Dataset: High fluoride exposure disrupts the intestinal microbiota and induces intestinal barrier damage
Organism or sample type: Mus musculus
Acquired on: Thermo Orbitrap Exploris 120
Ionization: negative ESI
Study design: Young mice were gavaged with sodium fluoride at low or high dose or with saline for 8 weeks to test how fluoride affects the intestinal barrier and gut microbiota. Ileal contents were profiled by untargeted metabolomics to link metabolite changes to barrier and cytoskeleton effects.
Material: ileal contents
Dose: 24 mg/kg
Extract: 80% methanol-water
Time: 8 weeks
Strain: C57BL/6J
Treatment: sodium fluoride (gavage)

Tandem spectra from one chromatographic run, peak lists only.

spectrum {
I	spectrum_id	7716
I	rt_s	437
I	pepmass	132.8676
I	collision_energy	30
"MZ","abundance"
"100.9334","219"
"115.9204","1000"
"132.8677","79"
}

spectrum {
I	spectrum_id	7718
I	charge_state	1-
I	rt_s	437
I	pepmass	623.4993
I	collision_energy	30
"MZ","abundance"
"76.9612","290"
"80.9650","714"
"106.1372","293"
"152.9960","387"
"267.2343","469"
"322.2754","350"
"327.2338","603"
"334.2749","768"
"578.5079","1000"
}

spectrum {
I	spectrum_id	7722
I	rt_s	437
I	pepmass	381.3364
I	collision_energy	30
"MZ","abundance"
"335.3314","125"
"381.3361","1000"
}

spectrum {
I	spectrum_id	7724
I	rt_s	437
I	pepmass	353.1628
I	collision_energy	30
"MZ","abundance"
"82.9441","88"
"97.9312","27"
"98.9388","98"
"114.9339","444"
"217.9791","39"
"291.1635","61"
"309.1733","184"
"335.1518","28"
"353.1628","1000"
}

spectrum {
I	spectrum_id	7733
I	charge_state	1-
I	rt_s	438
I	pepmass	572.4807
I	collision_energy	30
"MZ","abundance"
"80.9652","1000"
"112.0184","242"
"223.1316","291"
"322.1211","283"
}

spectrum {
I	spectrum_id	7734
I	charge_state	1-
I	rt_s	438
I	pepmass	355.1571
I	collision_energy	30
"MZ","abundance"
"84.9387","191"
"85.9387","157"
"86.9370","201"
"99.9255","92"
"100.9255","70"
"100.9335","234"
"101.9239","76"
"101.9335","201"
"102.9312","207"
"116.9283","840"
"117.9284","820"
"118.9257","884"
"294.1590","53"
"295.1597","283"
"311.1677","93"
"312.1695","182"
"313.1696","1000"
"339.1488","167"
}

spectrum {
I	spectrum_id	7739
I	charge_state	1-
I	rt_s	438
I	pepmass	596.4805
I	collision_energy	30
"MZ","abundance"
"103.8835","68"
"116.9286","60"
"152.0432","64"
"232.8218","73"
"255.2303","72"
"296.2578","116"
"310.2736","76"
"340.2846","204"
"439.2660","116"
"443.5013","70"
"535.2789","114"
"552.4989","1000"
}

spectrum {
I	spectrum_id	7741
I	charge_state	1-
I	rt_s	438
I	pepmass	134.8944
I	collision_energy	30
"MZ","abundance"
"117.9177","14"
"134.8943","1000"
}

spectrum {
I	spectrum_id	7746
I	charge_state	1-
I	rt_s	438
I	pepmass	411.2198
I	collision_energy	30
"MZ","abundance"
"84.9386","63"
"99.9256","17"
"100.9334","68"
"116.9283","288"
"349.2193","42"
"367.2299","112"
"393.2095","27"
"411.2195","1000"
}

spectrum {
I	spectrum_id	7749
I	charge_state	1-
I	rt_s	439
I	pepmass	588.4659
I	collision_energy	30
"MZ","abundance"
"336.2210","32"
"350.2362","42"
"384.3567","7"
"452.2765","5"
"535.2776","9"
"588.4655","1000"
}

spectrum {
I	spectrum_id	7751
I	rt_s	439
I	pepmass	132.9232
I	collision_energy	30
"MZ","abundance"
"100.9333","219"
"115.9204","1000"
"132.9230","419"
}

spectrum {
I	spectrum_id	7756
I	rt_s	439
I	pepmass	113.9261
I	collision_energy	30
"MZ","abundance"
"44.9981","15"
"46.0015","7"
"97.9312","32"
"113.9259","1000"
}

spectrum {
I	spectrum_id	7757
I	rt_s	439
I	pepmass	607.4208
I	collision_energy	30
"MZ","abundance"
"237.2220","277"
"261.2227","104"
"263.2374","238"
"278.2485","151"
"279.2285","117"
"304.2638","994"
"305.2670","386"
"320.2584","167"
"512.4858","89"
"528.4774","132"
"529.4797","131"
"530.4937","237"
"531.4961","200"
"560.5035","923"
"561.5070","1000"
"570.5110","160"
"571.5171","145"
"607.4194","400"
}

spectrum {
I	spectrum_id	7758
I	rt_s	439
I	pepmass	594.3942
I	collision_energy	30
"MZ","abundance"
"99.9257","86"
"255.2322","153"
"338.1546","1000"
"339.1566","54"
"594.3945","651"
}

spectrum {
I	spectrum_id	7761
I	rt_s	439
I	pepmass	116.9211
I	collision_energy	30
"MZ","abundance"
"99.9255","1000"
}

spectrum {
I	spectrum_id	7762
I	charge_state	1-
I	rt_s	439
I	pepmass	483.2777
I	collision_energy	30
"MZ","abundance"
"100.9334","1000"
"255.2325","225"
"483.2716","54"
}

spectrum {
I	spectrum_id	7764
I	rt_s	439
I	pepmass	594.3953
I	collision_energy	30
"MZ","abundance"
"99.9256","95"
"255.2325","160"
"338.1546","1000"
"339.1562","60"
"594.3946","647"
}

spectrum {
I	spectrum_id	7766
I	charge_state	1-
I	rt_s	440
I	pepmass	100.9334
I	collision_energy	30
"MZ","abundance"
"99.9257","11"
"100.9334","1000"
}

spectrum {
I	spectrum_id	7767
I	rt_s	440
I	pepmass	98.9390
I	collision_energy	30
"MZ","abundance"
"97.9310","10"
"98.9389","1000"
}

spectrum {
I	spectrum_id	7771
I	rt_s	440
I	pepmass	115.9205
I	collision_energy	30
"MZ","abundance"
"99.9256","30"
"115.9204","1000"
}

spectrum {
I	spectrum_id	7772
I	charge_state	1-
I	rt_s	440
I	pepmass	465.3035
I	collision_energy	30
"MZ","abundance"
"96.9599","75"
"465.3029","1000"
}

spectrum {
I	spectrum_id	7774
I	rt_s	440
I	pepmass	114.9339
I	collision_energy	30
"MZ","abundance"
"71.0137","6"
"97.9310","16"
"99.9257","99"
"114.9338","1000"
}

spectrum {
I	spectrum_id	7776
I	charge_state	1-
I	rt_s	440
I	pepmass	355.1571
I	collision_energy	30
"MZ","abundance"
"84.9386","209"
"85.9386","177"
"86.9370","231"
"99.9257","78"
"100.9256","89"
"100.9335","242"
"101.9239","47"
"101.9335","176"
"102.9313","233"
"116.9283","935"
"117.9285","925"
"118.9257","965"
"294.1590","68"
"295.1588","302"
"311.1653","64"
"312.1694","177"
"313.1696","1000"
"339.1485","204"
}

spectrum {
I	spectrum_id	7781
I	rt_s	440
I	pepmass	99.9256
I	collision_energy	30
"MZ","abundance"
"83.9310","22"
"99.9256","1000"
}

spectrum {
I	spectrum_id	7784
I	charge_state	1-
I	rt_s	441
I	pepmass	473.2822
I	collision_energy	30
"MZ","abundance"
"57.9857","6"
"121.8326","5"
"160.8418","9"
"162.8397","6"
"228.2108","6"
"473.2816","1000"
}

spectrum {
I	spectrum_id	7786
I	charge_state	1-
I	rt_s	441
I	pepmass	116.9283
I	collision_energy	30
"MZ","abundance"
"99.9257","15"
"116.9284","1000"
}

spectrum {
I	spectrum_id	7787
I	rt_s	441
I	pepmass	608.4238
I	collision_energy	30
"MZ","abundance"
"152.9958","244"
"237.2218","167"
"263.2374","178"
"264.2402","148"
"271.2272","105"
"278.2513","87"
"304.2626","389"
"305.2686","571"
"306.2740","192"
"320.2546","105"
"365.7000","99"
"530.4898","136"
"531.4940","182"
"561.5074","1000"
"562.5126","986"
"570.5084","234"
"571.5085","147"
"572.5068","106"
}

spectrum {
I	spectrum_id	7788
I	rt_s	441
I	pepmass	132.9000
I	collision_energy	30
"MZ","abundance"
"100.9334","223"
"115.9205","1000"
"116.9205","41"
"132.9005","134"
}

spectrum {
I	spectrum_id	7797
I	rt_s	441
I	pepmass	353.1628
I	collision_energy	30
"MZ","abundance"
"82.9443","62"
"97.9308","27"
"98.9389","94"
"114.9338","404"
"192.8996","29"
"219.8767","18"
"291.1623","69"
"309.1732","180"
"335.1519","29"
"353.1627","1000"
}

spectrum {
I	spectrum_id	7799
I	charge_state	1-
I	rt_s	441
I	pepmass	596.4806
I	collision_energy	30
"MZ","abundance"
"152.9958","1000"
"161.9388","468"
"202.1552","572"
"203.2276","553"
"345.7907","623"
"370.0567","645"
"424.5203","620"
"473.2820","648"
}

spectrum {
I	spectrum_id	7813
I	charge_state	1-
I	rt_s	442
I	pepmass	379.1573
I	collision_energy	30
"MZ","abundance"
"84.9385","107"
"99.9256","325"
"100.9337","181"
"114.1399","52"
"116.9286","643"
"243.7869","62"
"317.1590","100"
"333.2287","424"
"335.1663","155"
"361.1450","192"
"379.1573","1000"
}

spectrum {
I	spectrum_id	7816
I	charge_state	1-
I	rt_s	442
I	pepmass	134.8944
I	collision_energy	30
"MZ","abundance"
"117.9180","23"
"134.8943","1000"
}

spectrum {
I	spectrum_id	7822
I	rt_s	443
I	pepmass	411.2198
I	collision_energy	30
"MZ","abundance"
"84.9385","57"
"99.9256","18"
"100.9333","63"
"102.9337","15"
"116.9283","310"
"146.9231","62"
"148.9183","58"
"164.8798","42"
"192.9277","14"
"194.9243","20"
"208.8695","96"
"349.2189","38"
"367.2295","116"
"393.2093","26"
"411.2198","1000"
}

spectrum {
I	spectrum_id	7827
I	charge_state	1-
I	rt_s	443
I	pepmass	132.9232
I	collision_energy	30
"MZ","abundance"
"100.9334","232"
"115.9204","1000"
"132.9232","414"
}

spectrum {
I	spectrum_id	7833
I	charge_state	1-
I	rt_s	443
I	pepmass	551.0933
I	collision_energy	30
"MZ","abundance"
"102.9333","332"
"130.9395","114"
"146.9231","1000"
"148.9385","134"
"162.8837","70"
"192.9284","223"
"206.8739","83"
"309.1352","44"
"311.1519","128"
"357.1572","312"
"365.0558","267"
"367.0715","256"
"371.1035","53"
"417.1080","44"
}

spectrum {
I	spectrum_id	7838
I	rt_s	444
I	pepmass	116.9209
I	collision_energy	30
"MZ","abundance"
"99.9255","1000"
}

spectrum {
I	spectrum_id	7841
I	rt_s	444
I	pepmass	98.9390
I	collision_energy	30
"MZ","abundance"
"97.9312","11"
"98.9068","8"
"98.9389","1000"
"99.0086","5"
}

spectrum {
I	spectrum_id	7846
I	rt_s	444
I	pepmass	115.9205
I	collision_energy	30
"MZ","abundance"
"99.9256","24"
"115.9204","1000"
}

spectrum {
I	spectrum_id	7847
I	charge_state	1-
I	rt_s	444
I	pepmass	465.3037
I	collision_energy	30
"MZ","abundance"
"96.9599","82"
"465.3028","1000"
}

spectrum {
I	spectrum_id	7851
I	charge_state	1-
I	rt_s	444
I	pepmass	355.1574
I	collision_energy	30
"MZ","abundance"
"84.9386","71"
"99.9256","32"
"100.9334","98"
"116.9283","409"
"293.1570","57"
"311.1678","167"
"337.1466","26"
"355.1571","1000"
}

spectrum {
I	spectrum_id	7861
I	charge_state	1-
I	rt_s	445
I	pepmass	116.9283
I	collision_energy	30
"MZ","abundance"
"99.9256","15"
"116.9282","1000"
}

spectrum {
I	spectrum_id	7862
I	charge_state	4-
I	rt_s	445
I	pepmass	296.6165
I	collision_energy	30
"MZ","abundance"
"162.8842","33"
"206.8742","22"
"296.6161","1000"
"496.2725","17"
"497.2791","6"
}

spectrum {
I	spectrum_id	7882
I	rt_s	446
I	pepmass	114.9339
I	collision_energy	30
"MZ","abundance"
"97.9313","19"
"99.9256","28"
"114.9338","1000"
}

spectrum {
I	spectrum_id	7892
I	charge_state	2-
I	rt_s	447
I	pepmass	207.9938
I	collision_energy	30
"MZ","abundance"
"61.9883","76"
"79.9572","1000"
"101.9408","125"
"117.9357","93"
"121.0293","104"
"125.8730","144"
"127.8701","220"
"145.9305","110"
"162.8393","53"
"163.8463","136"
"168.0154","853"
"168.5171","147"
"200.9858","161"
"207.9937","486"
"215.0011","58"
"256.0734","108"
"336.0300","500"
"337.0344","71"
}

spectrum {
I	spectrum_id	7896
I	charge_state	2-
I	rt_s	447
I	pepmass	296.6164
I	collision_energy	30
"MZ","abundance"
"96.9599","355"
"98.9555","42"
"296.6163","831"
"298.1169","1000"
"496.2717","111"
"497.2752","298"
"498.2751","77"
}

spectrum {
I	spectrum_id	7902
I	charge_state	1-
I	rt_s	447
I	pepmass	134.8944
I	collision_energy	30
"MZ","abundance"
"117.9177","9"
"134.8944","1000"
}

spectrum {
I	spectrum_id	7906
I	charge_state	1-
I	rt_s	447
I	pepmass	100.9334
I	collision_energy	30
"MZ","abundance"
"99.9257","10"
"100.9334","1000"
"101.0247","6"
}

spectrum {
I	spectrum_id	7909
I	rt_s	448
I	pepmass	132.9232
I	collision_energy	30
"MZ","abundance"
"100.9334","225"
"115.9205","1000"
"132.9232","426"
}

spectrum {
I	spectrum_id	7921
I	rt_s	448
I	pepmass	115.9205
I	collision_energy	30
"MZ","abundance"
"99.9256","87"
"115.9204","1000"
}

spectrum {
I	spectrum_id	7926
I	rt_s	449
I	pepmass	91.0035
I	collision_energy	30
"MZ","abundance"
"44.9981","1000"
}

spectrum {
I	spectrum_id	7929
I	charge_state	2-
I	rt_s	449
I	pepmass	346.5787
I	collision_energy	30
"MZ","abundance"
"96.9597","79"
"100.9335","304"
"116.9283","400"
"117.9281","44"
"164.8946","118"
"180.8900","420"
"196.8856","45"
"199.8507","140"
"295.6078","271"
"296.1107","59"
"306.6000","75"
"323.5758","57"
"346.5785","951"
"496.2728","89"
"512.2681","1000"
"513.2708","272"
"528.2632","192"
"529.2665","72"
}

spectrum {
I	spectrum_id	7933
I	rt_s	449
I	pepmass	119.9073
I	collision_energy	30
"MZ","abundance"
"59.0137","39"
"119.9074","1000"
}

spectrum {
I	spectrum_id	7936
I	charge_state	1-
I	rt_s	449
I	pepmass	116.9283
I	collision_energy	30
"MZ","abundance"
"99.9256","14"
"116.9283","1000"
}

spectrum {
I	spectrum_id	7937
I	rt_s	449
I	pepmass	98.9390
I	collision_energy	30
"MZ","abundance"
"55.0189","11"
"60.9928","5"
"71.0139","6"
"98.9390","1000"
}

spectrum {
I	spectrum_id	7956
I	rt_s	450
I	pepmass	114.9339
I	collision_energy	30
"MZ","abundance"
"97.9311","14"
"99.9254","8"
"114.9338","1000"
}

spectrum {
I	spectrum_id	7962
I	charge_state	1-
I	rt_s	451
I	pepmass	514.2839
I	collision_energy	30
"MZ","abundance"
"57.1437","40"
"514.2831","1000"
}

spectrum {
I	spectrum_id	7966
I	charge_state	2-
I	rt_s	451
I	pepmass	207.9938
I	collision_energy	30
"MZ","abundance"
"79.9572","1000"
"80.9651","59"
"101.9407","182"
"117.9356","153"
"121.0294","116"
"125.8730","312"
"127.8701","598"
"145.9305","200"
"162.8389","146"
"163.8466","411"
"168.0154","812"
"168.5174","136"
"200.9860","139"
"207.9938","562"
"215.0020","61"
"256.0737","100"
"336.0303","493"
"337.0330","67"
}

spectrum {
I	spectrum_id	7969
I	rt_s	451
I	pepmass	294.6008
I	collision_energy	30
"MZ","abundance"
"96.9600","1000"
"250.8402","84"
}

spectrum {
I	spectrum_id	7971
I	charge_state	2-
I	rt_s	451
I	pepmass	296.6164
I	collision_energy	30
"MZ","abundance"
"96.9599","30"
"296.6160","1000"
"496.2730","28"
"497.2759","10"
}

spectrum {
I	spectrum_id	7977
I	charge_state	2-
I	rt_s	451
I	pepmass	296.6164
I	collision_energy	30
"MZ","abundance"
"96.9599","344"
"98.9557","44"
"207.8312","57"
"296.6165","809"
"298.1170","1000"
"496.2719","122"
"497.2758","242"
"498.2718","82"
}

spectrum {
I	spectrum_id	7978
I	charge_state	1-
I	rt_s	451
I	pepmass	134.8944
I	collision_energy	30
"MZ","abundance"
"90.9246","7"
"91.9120","12"
"117.9188","9"
"134.8944","1000"
}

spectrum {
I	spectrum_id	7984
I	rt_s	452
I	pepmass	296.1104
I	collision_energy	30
"MZ","abundance"
"96.9599","1000"
"296.1104","476"
}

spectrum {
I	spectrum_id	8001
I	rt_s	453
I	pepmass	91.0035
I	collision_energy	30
"MZ","abundance"
"44.9981","1000"
}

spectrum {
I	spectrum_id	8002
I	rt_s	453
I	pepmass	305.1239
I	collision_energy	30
"MZ","abundance"
"52.0271","7"
"79.9576","9"
"96.9597","67"
"118.9436","40"
"122.9756","81"
"143.9353","19"
"145.9305","26"
"160.8410","9"
"162.9339","11"
"170.8720","9"
"171.8756","49"
"215.8650","118"
"217.8595","10"
"233.8755","13"
"305.1240","1000"
}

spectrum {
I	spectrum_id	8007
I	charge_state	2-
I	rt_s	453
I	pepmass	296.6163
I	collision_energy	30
"MZ","abundance"
"96.9598","85"
"98.9557","43"
"207.8307","63"
"298.1169","1000"
"298.6162","245"
"496.2727","41"
"498.2748","96"
}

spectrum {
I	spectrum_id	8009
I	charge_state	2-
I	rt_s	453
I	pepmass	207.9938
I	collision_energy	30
"MZ","abundance"
"79.9573","1000"
"80.9652","77"
"81.9530","198"
"121.0292","144"
"127.8700","370"
"129.8673","156"
"164.8359","53"
"165.8438","210"
"168.0154","270"
"168.5170","697"
"169.0145","231"
"200.9860","100"
"201.9893","66"
"256.0734","60"
"257.0779","85"
"336.0298","166"
"337.0333","372"
"338.0291","141"
}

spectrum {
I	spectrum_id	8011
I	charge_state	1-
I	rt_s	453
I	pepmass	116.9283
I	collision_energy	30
"MZ","abundance"
"99.9257","17"
"116.9282","1000"
}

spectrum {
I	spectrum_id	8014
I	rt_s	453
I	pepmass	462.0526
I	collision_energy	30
"MZ","abundance"
"272.7883","103"
"337.0380","1000"
}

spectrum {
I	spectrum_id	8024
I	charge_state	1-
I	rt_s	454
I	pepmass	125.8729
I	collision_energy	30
"MZ","abundance"
"41.0144","13"
"41.9984","16"
"55.0301","11"
"125.8730","1000"
}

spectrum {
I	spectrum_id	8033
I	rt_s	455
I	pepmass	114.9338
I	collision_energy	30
"MZ","abundance"
"71.0499","5"
"97.9314","17"
"114.9338","1000"
}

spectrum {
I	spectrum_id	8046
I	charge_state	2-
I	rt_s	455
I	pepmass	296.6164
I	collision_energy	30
"MZ","abundance"
"96.9599","349"
"135.9020","89"
"207.8316","168"
"296.6162","775"
"298.1171","1000"
"496.2720","116"
"497.2758","271"
"498.2729","96"
}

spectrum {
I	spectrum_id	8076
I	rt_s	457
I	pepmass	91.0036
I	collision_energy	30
"MZ","abundance"
"44.9981","1000"
}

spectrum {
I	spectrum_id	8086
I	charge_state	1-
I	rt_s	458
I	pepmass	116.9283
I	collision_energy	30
"MZ","abundance"
"73.0294","12"
"99.9255","14"
"116.9282","1000"
}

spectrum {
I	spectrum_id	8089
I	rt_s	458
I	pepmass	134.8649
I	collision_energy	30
"MZ","abundance"
"90.9247","25"
"91.9122","42"
"118.9407","9"
"134.8651","1000"
}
